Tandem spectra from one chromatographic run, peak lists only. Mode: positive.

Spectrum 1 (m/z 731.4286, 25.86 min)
MZ	121.8755	133.0841	135.0773	184.0703	185.0737	191.1395	200.8720	210.1704	214.0271	266.1344	272.1582	301.2063	339.2809	340.2917	429.1053	475.1531
Relative intensity	3	8	5	100	10	16	3	4	4	3	4	5	6	5	4	5

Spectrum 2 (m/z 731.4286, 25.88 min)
MZ	184.0433	392.2755	393.2919	602.3495	633.4648	646.2358	657.8252	658.5177	670.2410	671.4817	673.5149	675.3738	696.3966	709.4709	713.4709	714.4270	719.7834	722.8931
Relative intensity	4	4	4	3	3	6	4	16	3	6	3	4	4	2	22	100	2	2

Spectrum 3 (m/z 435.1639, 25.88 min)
MZ	98.9828	130.0846	165.0285	183.0388	208.9497	210.9467	212.9434	228.9989	322.9115	361.0909	379.1015	435.1617
Relative intensity	66	2	15	67	5	19	6	100	2	2	13	12

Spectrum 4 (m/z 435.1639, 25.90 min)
MZ	183.0267	208.9467	210.9083	212.9896	228.9647	320.9040	322.8581	323.8522	324.8664	375.2587	377.1614	379.0899	393.1875	417.2420
Relative intensity	12	2	8	5	94	30	100	3	29	4	3	85	3	10

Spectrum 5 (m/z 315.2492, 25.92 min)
MZ	91.0530	95.0841	101.0220	111.0423	117.0682	138.9906	147.0772	185.1156	187.0720	187.1089	212.9029	230.9114	257.8845	269.1854	274.9643	284.9576	287.3094	297.1810
Relative intensity	11	3	70	2	100	5	3	3	4	29	7	2	9	6	20	2	4	2

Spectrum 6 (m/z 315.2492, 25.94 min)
MZ	101.1202	117.1016	161.0326	183.1762	187.1152	193.0668	199.0666	203.1260	213.1655	215.2309	217.1534	227.2148	255.1359	259.1510	269.2900	272.1936	273.3210	274.0097	282.9777	286.9816	297.2536	298.2099
Relative intensity	22	36	2	5	22	7	100	2	4	2	12	4	4	4	8	3	3	3	3	8	25	8

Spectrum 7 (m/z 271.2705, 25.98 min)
MZ	113.1312	158.1516	159.1469	181.0304	193.0177	213.9075	229.9203	230.9239	231.9183	239.9155	240.9182	241.9140
Relative intensity	4	8	100	6	3	5	12	9	58	3	3	16

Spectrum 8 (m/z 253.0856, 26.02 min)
MZ	95.0843	97.0999	108.9250	109.0996	116.9663	121.0996	123.1151	126.9351	132.9609	133.0990	138.9904	149.1294	150.9535	150.9716	151.1096	164.9192	164.9541	167.0285	168.9813	192.9997	195.0333	196.1677	197.1121	197.1310	211.0263	211.9085	217.1924	229.9199	235.1238	235.1633	235.1992	239.9153
Relative intensity	13	3	70	11	52	5	9	17	23	4	7	3	18	5	5	4	3	3	100	12	37	5	4	3	11	4	5	87	6	7	6	24

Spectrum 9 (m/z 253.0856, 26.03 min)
MZ	59.0651	127.0359	141.0733	151.1086	155.0508	168.9761	171.0611	174.9861	176.9311	189.2026	193.0072	194.9638	207.2181	208.1894	208.8539	210.9507	217.2047	222.9766	225.0849	235.1273	236.1462
Relative intensity	30	3	3	6	2	4	2	4	7	6	47	100	10	2	3	86	31	3	4	83	4

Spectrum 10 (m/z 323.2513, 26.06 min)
MZ	95.0032	129.1450	151.0421	167.0570	171.1727	177.0963	189.1764	197.1839	210.9286	217.0790	219.1422	225.2337	239.1302	245.0031	250.9348	263.1307	265.2335	267.1710	277.2255	281.3235	287.2835	295.6829	305.1636
Relative intensity	2	3	3	2	5	2	4	4	7	3	3	5	4	5	3	12	6	3	4	3	8	4	100

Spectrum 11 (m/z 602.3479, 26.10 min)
MZ	166.0200	211.0935	219.1712	241.1529	384.1843	602.3474
Relative intensity	25	1	16	3	21	100

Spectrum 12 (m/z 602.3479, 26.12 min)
MZ	165.9501	219.0822	241.1208	384.1530	392.2468	584.4675	602.3464
Relative intensity	11	2	3	42	1	1	100

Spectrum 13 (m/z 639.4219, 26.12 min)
MZ	165.0281	184.0696	337.0193	338.0208	339.0233	353.1822	354.1867	355.1876	380.3108	393.0815	394.0822	395.0839	471.1165	526.1719	527.1769	582.2332	583.2361	583.3188
Relative intensity	2	6	2	3	3	6	8	6	6	4	9	8	3	14	34	23	100	6

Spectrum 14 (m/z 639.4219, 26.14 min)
MZ	527.1666	582.3469	583.2329	583.9282	621.0835	621.7476
Relative intensity	2	21	100	2	4	3

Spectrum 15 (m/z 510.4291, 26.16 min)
MZ	97.0999	104.1056	105.1088	111.1154	116.9673	117.0895	124.9984	133.0841	151.0943	177.1097	181.0238	182.0253	184.0706	185.0739	186.0735	195.1204	239.1436	240.0964	241.0991	242.0994	283.1700	311.2884	449.2356
Relative intensity	7	82	10	3	2	4	9	100	2	20	5	2	31	5	2	3	4	6	5	2	3	2	2

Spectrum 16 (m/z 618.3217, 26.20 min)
MZ	195.0858	223.9272	229.1521	282.0551	299.1036	339.2963	341.3792	377.1312	382.2458	404.3324	407.2437	426.3327	446.4611	474.3185	477.3957	492.5268	520.1968	531.4096	532.6879	538.5609	557.4120	558.3494	559.2456	562.4368	573.5502	582.7090	590.3452	599.4642	600.2675	601.3069	603.3898
Relative intensity	15	14	22	6	12	23	25	19	19	5	20	17	15	30	23	31	29	39	100	19	29	45	24	54	13	36	18	17	85	15	23

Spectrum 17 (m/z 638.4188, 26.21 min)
MZ	108.9862	184.0704	337.0179	338.0186	353.1823	354.1864	393.0805	394.0823	469.1051	476.5582	525.1688	526.1742	581.2338	582.2344
Relative intensity	2	6	4	2	6	8	10	7	2	2	14	35	12	100

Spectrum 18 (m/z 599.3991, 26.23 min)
MZ	219.1709	220.1743	221.1773
Relative intensity	88	100	35

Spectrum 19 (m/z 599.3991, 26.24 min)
MZ	219.1067	220.1097	221.1635	470.4914	525.6046	526.3962	580.9491	581.7578	582.4481	590.8604
Relative intensity	93	100	42	2	4	9	5	13	35	5

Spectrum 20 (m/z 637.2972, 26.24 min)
MZ	184.0705	353.1827	393.0805	525.1710	581.2323	581.3232
Relative intensity	12	6	7	24	100	3

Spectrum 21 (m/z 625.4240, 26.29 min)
MZ	177.0161	191.2056	219.1566	233.0243	234.9620	255.1545	269.0830	311.2838	339.1088	359.2287	369.1301	383.1153	406.2299	407.2580	411.1664	422.1167	437.1379	440.9556	444.1786	451.3188	504.2506	527.4790	536.4073	539.9982	543.1119	554.4225	565.3604	567.2258	579.3212	580.7778	582.2744	586.4592	593.5463	607.4753	608.4723	616.4946
Relative intensity	7	8	11	11	7	9	8	9	8	8	23	8	74	100	9	10	18	9	13	14	18	14	7	14	13	17	35	56	28	27	16	11	8	81	31	19

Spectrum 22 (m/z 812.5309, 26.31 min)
MZ	207.8797	227.1563	423.2876	449.4437	454.3106	480.4371	505.5142	508.2987	530.0259	605.6862	627.5516	645.7003	652.5928	671.6915	675.5198	686.3340	711.5291	712.6245	714.7234	723.6875	725.6052	727.0470	730.4572	751.2395	752.4120	753.6260	754.6240	768.5724	769.5884	770.5903	776.3893	779.5735	780.4835	793.9120	794.6532	795.4229
Relative intensity	100	3	7	4	9	3	4	3	5	89	43	5	2	3	5	5	3	2	49	3	96	3	2	3	30	7	5	4	5	2	4	7	9	5	14	4

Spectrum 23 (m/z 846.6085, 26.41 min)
MZ	294.9553	564.2602	605.6599	628.2126	639.7301	660.1313	661.6213	663.3481	664.3543	677.0155	682.2620	726.0331	744.6726	748.6421	759.4948	785.8048	786.4153	787.4478	790.1361	810.5082	811.3823	828.5874	829.5264
Relative intensity	2	7	2	3	5	5	100	2	3	2	3	2	2	3	10	8	53	3	2	5	2	10	6

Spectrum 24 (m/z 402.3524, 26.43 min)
MZ	95.0842	156.1359	174.1462	269.2436	283.2588	384.3430	402.3522
Relative intensity	2	6	33	100	15	4	58

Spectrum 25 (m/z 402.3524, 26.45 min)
MZ	174.1004	269.2160	270.0794	283.2520	384.3461	385.2706
Relative intensity	14	100	2	21	12	7

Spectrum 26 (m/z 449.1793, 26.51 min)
MZ	146.9775	164.9509	242.9525	393.1240	417.1132	431.2430
Relative intensity	5	2	100	15	25	3

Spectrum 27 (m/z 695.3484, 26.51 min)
MZ	90.0181	131.0998	133.0829	134.8637	144.1005	146.9793	184.0704	185.0743	186.7856	190.0246	211.0905	249.3086	437.2096	438.2094	505.3433	506.3424	507.3507	592.0294
Relative intensity	8	10	9	9	10	13	100	15	10	11	18	9	15	11	25	57	23	10

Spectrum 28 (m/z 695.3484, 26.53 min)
MZ	184.0465	185.1156	212.0378	311.2877	326.3717	437.2775	438.2810	439.3833	470.7699	476.2725	477.5531	495.4544	505.3635	506.4885	507.4941	535.3321	549.9175	555.2557	575.1044	587.2950	597.4741	610.3052	620.3964	631.3005	632.2949	633.3757	635.4392	637.5884	639.3047	653.3600	663.3757	666.0800	676.8540	677.6669	678.6934	686.7272
Relative intensity	45	14	23	18	13	27	13	24	20	26	15	15	14	71	13	20	13	17	19	14	32	30	14	18	29	21	45	21	30	17	49	22	66	100	25	29

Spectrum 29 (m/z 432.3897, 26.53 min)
MZ	98.9828	311.2898	312.2933	313.2964	432.3886
Relative intensity	4	19	50	100	96

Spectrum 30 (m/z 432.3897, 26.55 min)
MZ	208.9786	210.9458	311.2884	312.2979	313.3081	314.2283	318.9474	320.0944	320.9121	321.9079	322.9129	414.5079	415.2841
Relative intensity	2	2	24	48	100	2	3	2	23	5	13	4	9

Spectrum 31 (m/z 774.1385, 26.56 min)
MZ	100.0743	100.1106	128.0687	182.1511	184.0706	210.1455	605.0326	647.0393
Relative intensity	25	5	100	10	6	35	2	11

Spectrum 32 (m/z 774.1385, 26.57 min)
MZ	182.1799	184.0050	185.1462	210.0572	233.0593	397.3199	423.8449	445.4947	447.0692	500.3156	511.6872	518.5785	529.5469	556.2985	566.3115	641.2863	671.2738	675.0646	689.1155	694.1788	714.9250	728.7715	729.6261	730.5001	731.4912	743.1885	755.6367	756.6168	765.6223
Relative intensity	3	58	12	100	2	3	3	2	3	4	2	2	4	4	2	4	12	19	2	2	3	2	3	3	7	3	6	3	4

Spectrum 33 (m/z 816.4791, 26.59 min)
MZ	184.0501	225.9339	255.2488	309.0159	339.3837	341.8614	366.2632	411.2735	435.4033	447.4397	507.2341	552.4040	556.6178	564.4892	577.4490	578.5454	598.2691	601.6450	631.6176	675.6079	686.3879	708.4347	713.2577	714.4740	729.3997	731.2843	756.6062	757.6149	771.6161	781.4552	783.9866	786.1249	797.5662	798.6881	799.7388	808.2443
Relative intensity	15	4	5	7	7	6	3	5	4	5	3	5	4	4	3	6	4	12	23	11	5	6	4	6	12	11	4	58	4	6	4	11	6	100	49	7

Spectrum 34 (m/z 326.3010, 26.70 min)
MZ	88.0630	183.1165	197.1344	239.1801	242.2098	254.3053	265.9910	267.0045	284.2355	308.2858	309.1657
Relative intensity	100	7	2	4	2	3	14	11	4	22	7

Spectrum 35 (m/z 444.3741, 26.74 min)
MZ	157.0361	167.0118	192.1510	205.2334	210.1673	223.0500	240.0856	243.1670	255.2098	271.0956	279.0993	284.1010	285.3012	296.9610	300.3531	309.2511	313.0710	325.3491	327.1223	341.1494	371.9534	373.1319	380.4651	384.1784	386.2533	394.2590	400.9511	405.9073	408.0975	426.3537	427.3278	428.1211	429.1102	435.2445	435.9688
Relative intensity	10	4	4	5	4	9	18	13	4	24	13	8	7	7	15	9	6	20	21	37	14	10	11	14	5	6	13	6	22	100	22	5	32	45	28

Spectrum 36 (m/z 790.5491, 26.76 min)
MZ	184.1172	314.2199	354.3695	366.1859	406.0860	462.1577	488.4110	517.7576	554.6778	591.7185	592.5687	602.4282	603.6257	605.5963	606.2917	648.5686	649.5651	656.6743	660.4996	685.5764	700.5516	710.5240	717.5266	719.0317	730.4231	731.6066	732.4877	762.4513	772.6095	773.6989
Relative intensity	12	2	3	3	2	2	2	2	4	6	3	3	4	100	5	3	3	4	3	5	4	3	2	2	3	5	2	3	12	5

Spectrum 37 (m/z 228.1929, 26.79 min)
MZ	109.1357	129.1568	151.1847	175.1259	193.1171	210.1669	211.1581
Relative intensity	2	2	2	31	82	15	100

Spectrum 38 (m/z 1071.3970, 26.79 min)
MZ	129.1590	141.1546	170.0092	196.1555	236.7728	244.9587	287.1024	297.0956	304.9354	315.0521	333.0621	347.0763	353.2813	405.4004	427.7578	433.1138	479.0738	485.0467	487.5061	497.0814	511.0982	564.2143	685.4443	716.0627	839.3389	999.7141	1032.5569
Relative intensity	5	5	5	5	5	14	43	8	21	20	16	21	5	6	5	100	81	5	5	9	99	5	6	5	6	5	6

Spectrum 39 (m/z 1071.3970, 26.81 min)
MZ	227.0980	269.0756	433.2445	479.4438	511.1418	535.3082	552.2292	567.2489	569.0032	722.8130	741.5154	771.2284	789.5729	881.4305	926.0667	927.3442	937.4884	959.3574	960.5981	962.3994	982.1606	983.3278	986.5773	1011.7766	1013.5294	1015.4514	1035.7516	1039.4979	1053.6990	1071.4106
Relative intensity	4	4	39	8	79	3	2	87	3	2	3	2	3	4	3	13	11	53	3	5	2	21	2	8	7	100	3	5	2	21

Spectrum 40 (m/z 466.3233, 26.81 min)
MZ	155.0082	294.3114	312.3215	392.2869	448.3119	466.3217
Relative intensity	4	100	36	10	11	8

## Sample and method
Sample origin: Homo sapiens
Mass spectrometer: LTQ Orbitrap Velos
Preparation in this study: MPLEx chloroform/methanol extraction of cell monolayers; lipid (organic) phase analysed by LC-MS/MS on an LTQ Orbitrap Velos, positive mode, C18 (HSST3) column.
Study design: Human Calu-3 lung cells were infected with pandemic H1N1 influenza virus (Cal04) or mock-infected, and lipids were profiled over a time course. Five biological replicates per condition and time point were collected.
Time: 48 h
Method: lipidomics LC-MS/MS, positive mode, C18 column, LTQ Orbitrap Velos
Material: cultured lung cells, lipid extract
Extract: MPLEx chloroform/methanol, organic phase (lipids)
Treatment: pandemic H1N1 influenza virus (Cal04)
Strain: Calu-3
Study: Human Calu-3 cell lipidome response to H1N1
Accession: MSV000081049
